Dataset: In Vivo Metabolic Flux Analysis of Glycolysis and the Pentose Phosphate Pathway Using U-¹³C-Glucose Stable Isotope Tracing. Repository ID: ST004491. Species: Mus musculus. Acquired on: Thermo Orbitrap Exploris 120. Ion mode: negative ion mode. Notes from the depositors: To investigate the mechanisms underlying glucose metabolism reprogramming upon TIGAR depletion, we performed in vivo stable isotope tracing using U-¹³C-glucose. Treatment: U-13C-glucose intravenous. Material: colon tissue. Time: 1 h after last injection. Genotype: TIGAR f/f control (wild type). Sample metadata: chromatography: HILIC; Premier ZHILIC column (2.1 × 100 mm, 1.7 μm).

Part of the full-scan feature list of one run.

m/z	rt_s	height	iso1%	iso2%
116.9286	5	2.2e6	-	-
116.9286	7	2.1e6	-	-
116.9286	8	2.2e6	-	-
116.9286	10	2.1e6	-	-
116.9286	16	1.8e6	-	-
489.2774	20	4.4e6	33	-
223.0284	20	2.2e6	-	-
443.2474	20	2.1e6	25	-
661.4389	20	1.8e6	41	-
473.2825	20	8.6e7	32	5
485.2825	21	1.0e8	29	5
374.2448	21	4.3e7	23	3
865.5022	21	2.3e7	65	-
465.3043	21	2.1e7	29	5
437.2908	21	1.4e7	30	6
417.3221	21	8.6e6	29	-
389.2908	21	7.3e6	23	-
860.5345	21	6.8e6	50	16
439.3064	21	6.6e6	30	5
203.0865	21	5.8e6	-	-
793.5026	21	4.6e6	51	-
848.5341	21	4.1e6	42	-
463.2888	21	3.5e6	36	-
205.1598	21	3.0e6	-	-
415.3065	21	2.6e6	-	-
461.2908	21	2.2e6	-	-
817.5023	21	9.1e6	57	-
841.5021	21	8.7e6	54	-
843.5181	21	7.6e6	54	-
819.5184	21	6.8e6	56	28
434.2658	21	2.1e6	-	-
795.5180	21	2.8e6	-	-
868.6064	21	2.7e6	-	-
337.3112	21	2.4e6	-	-
233.1548	21	2.0e6	-	-
769.5023	21	1.7e6	-	-
333.2799	21	9.8e6	23	-
357.2799	21	8.7e6	29	-
359.2954	21	8.5e6	24	-
355.2641	21	4.7e6	-	-
335.2956	21	3.0e6	-	-
221.1547	21	2.8e6	-	-
331.2642	22	1.2e8	25	-
307.2642	22	4.2e7	-	-
309.2799	22	1.1e7	23	-
840.5758	22	7.3e6	62	-
325.1844	22	4.0e6	-	-
339.1998	22	3.0e6	-	-
866.5912	22	2.5e6	-	-
824.5810	22	2.2e6	-	-
356.2676	22	1.9e6	-	-
311.2955	22	1.8e6	-	-
842.5906	22	4.0e6	-	-
790.5597	22	2.9e6	-	-
864.5752	22	2.4e6	-	-
747.5175	22	8.5e6	65	-
201.0710	22	6.0e6	-	-
838.5595	22	1.6e6	-	-
281.2486	23	5.2e8	18	5
305.2486	23	4.1e8	22	2
303.2329	23	3.8e8	22	2
327.2330	23	2.6e8	24	2
283.2642	23	1.2e8	20	2
329.2486	23	7.1e7	26	3
308.2676	23	8.8e6	-	-
265.1479	23	8.3e6	-	-
311.1687	23	3.8e6	-	-
295.2642	23	3.1e6	-	-
817.5789	23	2.9e6	-	-
333.2709	23	2.9e6	-	-
381.3373	23	2.8e6	-	-
818.5902	23	2.7e6	-	-
656.5004	23	2.2e6	-	-
869.6092	23	2.0e6	-	-
293.2486	23	1.9e6	-	-
363.2517	23	1.9e6	-	-
134.8946	23	1.7e6	-	-
202.0788	23	3.6e7	-	-
203.0866	23	2.5e7	-	-
722.5128	23	6.8e6	38	-
606.9142	23	1.8e6	-	-
746.5126	23	4.9e6	-	-
259.2431	23	4.4e6	-	-
229.1961	23	1.7e6	-	-
279.2329	23	2.1e8	20	3
301.2173	23	7.2e6	-	-
269.2486	23	4.3e6	-	-
750.5436	23	1.7e6	-	-
407.2567	24	1.1e7	23	-
203.0822	24	5.3e6	-	-
255.2329	24	1.9e8	17	2
253.2173	24	6.7e7	17	3
277.2173	24	2.1e7	21	-
267.2329	24	5.2e6	-	-
816.5756	24	3.3e6	-	-
307.1915	24	2.6e6	-	-
449.2674	24	2.4e6	-	-
766.5387	24	1.8e6	-	-
241.2173	24	1.1e7	-	-
228.2050	24	3.9e6	-	-
435.2880	24	3.5e6	-	-
321.2435	24	3.3e6	-	-
433.2724	24	2.7e6	-	-
843.5943	24	2.1e6	-	-
249.1860	24	2.1e6	-	-
814.5596	24	2.0e6	-	-
223.0284	24	1.7e6	-	-
423.2516	25	2.6e6	-	-
227.2016	25	2.2e7	-	-
319.2278	25	7.4e6	22	-
271.2278	25	6.7e6	-	-
409.2724	25	4.9e6	23	-
251.2017	25	2.9e6	-	-
297.2435	25	2.7e6	-	-
225.1860	25	3.2e6	21	-
295.2279	25	3.1e6	-	-
213.1860	25	2.2e6	-	-
223.1703	26	2.4e6	-	-
171.1390	26	4.9e6	-	-
279.1966	26	3.9e6	21	-
299.2592	26	2.9e6	13	-
281.2403	26	2.1e6	-	-
199.1703	26	4.5e6	-	-
269.1312	26	2.2e6	28	-
269.2122	26	1.9e6	-	-
185.1547	27	1.8e6	-	-
528.2731	28	7.5e6	31	5
241.0731	28	1.8e6	-	-
885.5495	28	5.7e6	54	-
455.3167	28	3.4e6	36	-
834.5289	28	2.7e6	74	-
788.5448	28	2.4e6	-	-
810.5290	28	2.3e6	53	-
552.2731	28	2.8e6	34	-
506.2887	28	2.7e6	28	-
857.5182	28	2.0e6	55	-
241.1809	28	1.8e6	-	-
555.2727	29	7.4e6	30	-
171.1390	29	3.1e6	-	-
509.2884	29	2.7e6	30	-
236.1054	29	2.0e6	13	-
859.5341	29	1.8e6	56	-
538.3513	29	1.7e6	37	-
582.3776	29	3.4e7	34	-
293.1758	29	4.5e6	19	-
215.0020	29	2.4e6	-	-
533.2886	29	1.8e6	35	-
508.3407	29	3.3e6	-	-
134.8947	29	2.0e6	-	-
602.3461	29	1.7e6	37	-
580.3620	30	1.6e7	34	-
531.2727	30	2.5e6	29	-
584.3839	30	2.1e6	-	-
537.3310	30	5.1e6	-	-
484.2761	30	2.9e6	-	-
565.3621	30	2.2e6	-	-
157.1234	30	4.1e6	14	-
568.3619	30	2.2e6	-	-
554.3462	31	1.0e8	29	6
578.3462	31	5.0e6	29	-
333.2071	31	2.1e6	37	-
187.0071	31	5.0e7	7	5
507.2729	31	2.3e6	-	-
213.1496	32	1.7e6	-	-
483.2728	32	1.1e7	-	-
462.2990	32	1.5e7	26	4
552.3307	32	6.1e6	25	-
540.3306	32	3.4e6	30	6
506.3251	32	2.8e6	32	-
466.2939	32	2.2e6	21	-
524.2786	32	1.9e6	32	-
460.2832	32	1.8e6	25	-
480.3095	32	4.6e7	27	4
478.2938	32	4.0e7	25	-
436.2833	32	2.7e7	23	3
209.1547	32	5.4e6	13	-
500.2782	32	4.6e6	28	5
464.3145	32	4.1e6	24	-
389.2697	32	3.8e6	24	-
526.3151	32	3.4e6	34	10
253.1445	32	3.0e6	11	-
504.3096	32	2.1e6	29	-
129.0193	32	1.7e6	-	-
452.2782	33	3.0e7	22	4
471.3115	33	8.4e6	28	4
476.2782	33	3.8e6	22	-
351.2176	33	3.4e6	21	-
438.2990	33	2.7e6	21	-
315.1966	33	2.0e6	-	-
353.2333	33	2.0e6	26	-
565.3018	33	2.0e6	-	-
221.0819	33	1.8e6	-	-
487.3065	33	1.7e6	22	-
391.2853	33	7.3e7	28	4
172.9914	33	3.0e7	7	5
450.2626	33	4.5e6	21	-
886.6175	33	2.2e6	63	17
93.0346	33	1.6e6	-	-
524.2993	33	7.5e6	-	-
783.5779	33	2.0e6	53	-
525.3027	34	2.0e6	-	-
242.1762	34	3.7e6	16	-
188.0387	34	4.2e6	9	6
172.9914	35	2.8e6	-	-
111.0200	47	2.8e6	-	-
111.0200	49	1.8e7	5	1
111.0201	49	1.5e7	-	-
212.0023	60	2.5e6	9	5
134.0472	64	2.7e6	-	-
183.0663	65	2.4e6	10	-
134.0472	66	1.0e7	-	-
302.0662	67	4.0e6	12	35
134.0472	67	1.3e7	-	-
266.0895	67	7.5e6	12	1
326.1107	67	1.8e6	14	-
134.0472	69	7.0e6	-	-
407.2803	70	8.2e6	27	-
201.0255	72	1.8e6	-	-
201.0255	74	1.9e6	-	-
201.0255	76	2.1e6	-	-
194.0129	77	2.0e6	-	-
243.0622	78	2.3e7	11	1
279.0389	78	6.5e6	12	33
200.0564	78	3.5e6	11	1
306.0579	78	2.2e6	-	-
135.0312	78	4.7e6	10	-
194.0129	79	2.3e6	9	5
116.9286	79	1.8e6	-	-
126.9050	79	1.7e6	-	-
217.0217	79	2.2e6	7	-
135.0313	80	2.7e7	6	-
293.0517	80	2.6e6	12	-
217.0217	80	2.2e6	7	16
201.0255	89	3.3e6	-	-
209.9490	92	2.6e7	0	14
243.8993	92	2.4e7	1	38
198.9043	92	9.3e6	0	1
244.8972	92	8.5e6	6	4
210.9498	92	3.3e6	17	2
225.9266	92	2.5e6	-	-
146.9660	93	1.7e6	-	-
217.0031	98	1.7e6	-	-
201.0255	99	3.5e6	-	-
217.0031	100	1.8e6	8	-
201.0255	101	3.5e6	-	-
136.0074	102	2.3e6	-	-
163.0183	103	6.2e6	5	5
136.0074	103	5.3e6	4	4
108.0204	105	1.9e6	-	-
151.0261	106	3.9e7	6	1
267.0735	110	4.3e7	12	2
535.1543	110	2.8e6	23	6
557.1361	110	1.7e6	25	8
573.1101	110	1.7e6	23	6
164.0717	119	3.8e6	-	-
130.0874	125	9.5e6	4	-
130.0874	126	2.4e7	7	-
364.2817	126	2.0e6	17	2
243.0622	127	2.5e6	10	1
201.0255	131	4.9e6	-	-
166.0180	136	8.3e6	6	8
130.0874	137	4.2e6	7	-
203.0826	137	2.0e6	13	-
130.0874	138	4.3e6	7	-
129.0194	146	2.8e6	-	-
129.0194	147	6.2e6	6	1
191.0198	147	2.6e6	6	1
129.0194	148	7.1e6	5	1
282.0844	148	1.9e6	13	-
152.0023	149	3.4e7	3	5
201.0255	155	7.2e6	-	-
89.0244	156	1.8e7	-	-
92.0344	156	4.2e6	-	-
218.1034	156	3.3e6	10	1
92.0345	157	1.2e7	-	-
91.0311	157	3.0e6	-	-
92.0344	157	2.3e7	-	-
186.0456	157	4.6e6	22	76
89.0244	157	1.0e8	11	7
92.0345	157	2.5e7	-	-
189.0556	157	2.1e6	11	39
187.0419	158	2.0e7	18	11
190.0520	158	8.0e6	10	4
221.0123	158	3.1e6	18	11
92.0345	158	2.7e7	-	-
186.0456	158	4.9e6	21	73
89.0244	158	1.1e8	10	6
89.0244	159	6.9e7	-	-
186.0456	159	2.3e6	-	-
254.9816	160	4.0e6	7	5
90.0278	160	3.7e6	-	-
89.0244	166	6.2e6	-	-
89.0244	168	3.7e6	-	-
89.0244	169	3.7e6	-	-
116.0717	171	3.4e6	6	-
116.0718	172	3.3e6	6	-
116.0717	172	2.9e6	-	-
89.0244	175	2.5e6	-	-
206.0459	176	2.8e6	11	1
89.0244	176	2.2e6	-	-
201.0255	178	1.9e6	-	-
189.0405	178	4.0e6	8	2
201.0255	179	1.9e6	-	-
89.0244	179	2.2e6	-	-
114.0561	181	2.7e6	8	3
114.0561	181	2.8e6	8	3
89.0244	181	2.1e6	-	-
180.0666	185	2.8e6	10	1
89.0244	188	1.7e6	-	-
134.8949	192	4.0e6	-	-
167.8344	193	4.4e6	20	-
94.9250	193	1.7e6	-	-
182.9300	193	9.4e6	13	46
209.9490	193	8.7e6	12	14
135.8948	193	1.9e6	-	-
165.8373	194	2.1e7	-	-
134.8947	194	1.7e7	-	-
162.8425	194	2.1e7	-	-
164.8394	194	1.8e7	-	-
166.8351	194	6.6e6	-	-
155.9111	194	4.0e6	13	81
217.0830	194	3.5e6	-	-
168.8320	194	3.2e6	-	-
128.0353	194	2.3e6	-	-
163.8403	194	2.2e7	-	-
167.8344	194	6.8e6	-	-
92.9280	194	4.3e6	-	-
166.8366	194	3.2e6	-	-
167.0210	194	2.1e6	6	-
135.8948	195	2.2e6	-	-
194.9058	195	3.1e6	-	-
128.8922	195	2.4e6	14	105
322.1144	196	3.2e6	19	5
89.0244	196	1.8e6	-	-
337.0443	196	5.2e6	13	2
80.9652	197	1.6e6	-	-
89.0244	199	2.2e6	-	-
94.9251	200	2.2e6	-	-
276.9316	200	2.7e6	-	-
94.9251	201	2.4e6	-	-
167.8344	202	5.0e6	-	-
130.8893	202	2.5e6	-	-
92.9280	202	5.1e6	-	-
94.9251	202	3.3e6	-	-
134.8947	202	2.0e7	-	-
164.8392	202	2.2e7	1	-
194.9058	202	3.8e6	-	-
155.9111	202	2.9e6	13	78
135.8948	202	2.0e6	6	42
232.9247	202	1.8e6	-	-
136.8917	203	6.5e6	-	-
89.0244	203	2.2e6	10	-
182.9301	203	4.3e6	10	47
226.9964	203	2.2e6	8	31
134.8947	203	1.8e7	-	-
209.9490	203	3.3e6	13	15
89.0244	204	2.0e6	-	-
185.0220	207	3.6e6	4	2
141.0170	207	2.5e6	-	-
89.0244	207	2.1e6	-	-
156.9908	207	1.4e7	4	17
157.9942	208	1.8e6	-	-
940.8065	209	1.9e6	23	64
156.9909	209	6.4e7	4	7
352.9448	209	3.3e7	9	21
450.9218	209	2.1e7	12	27
646.8758	209	1.2e7	16	45
548.8989	209	1.1e7	15	36
744.8529	209	6.3e6	18	56
842.8296	209	4.0e6	20	61
254.9679	210	1.3e7	7	14
141.0170	212	2.7e6	5	-
141.0170	221	1.8e6	-	-
103.0037	222	2.7e6	-	-
350.1092	223	2.3e6	17	5
103.0037	224	3.1e6	-	-
124.0073	227	1.7e6	-	-
286.9779	228	2.4e6	3	7
124.0074	229	5.2e7	-	-
167.0210	229	3.6e7	6	1
292.0357	229	2.4e6	9	5
266.9463	229	2.1e6	-	-
134.8947	229	1.8e6	-	-
124.0075	230	9.0e7	-	-
103.0037	230	2.9e6	-	-
88.0404	230	1.5e7	-	-
145.0143	230	5.3e6	6	2
163.0248	230	1.7e6	6	5
499.0514	230	3.1e6	9	20
374.0366	230	1.7e6	7	13
124.0074	231	1.9e8	2	5
79.9573	231	6.0e6	-	-
249.0220	231	5.6e6	5	10
125.0107	231	3.9e6	-	-
88.0404	231	2.8e7	5	-
124.0074	232	1.2e8	-	-
88.0404	232	2.7e7	5	-
103.0037	232	3.1e6	4	-
88.0404	232	2.8e7	6	3
271.0040	232	2.1e7	5	10
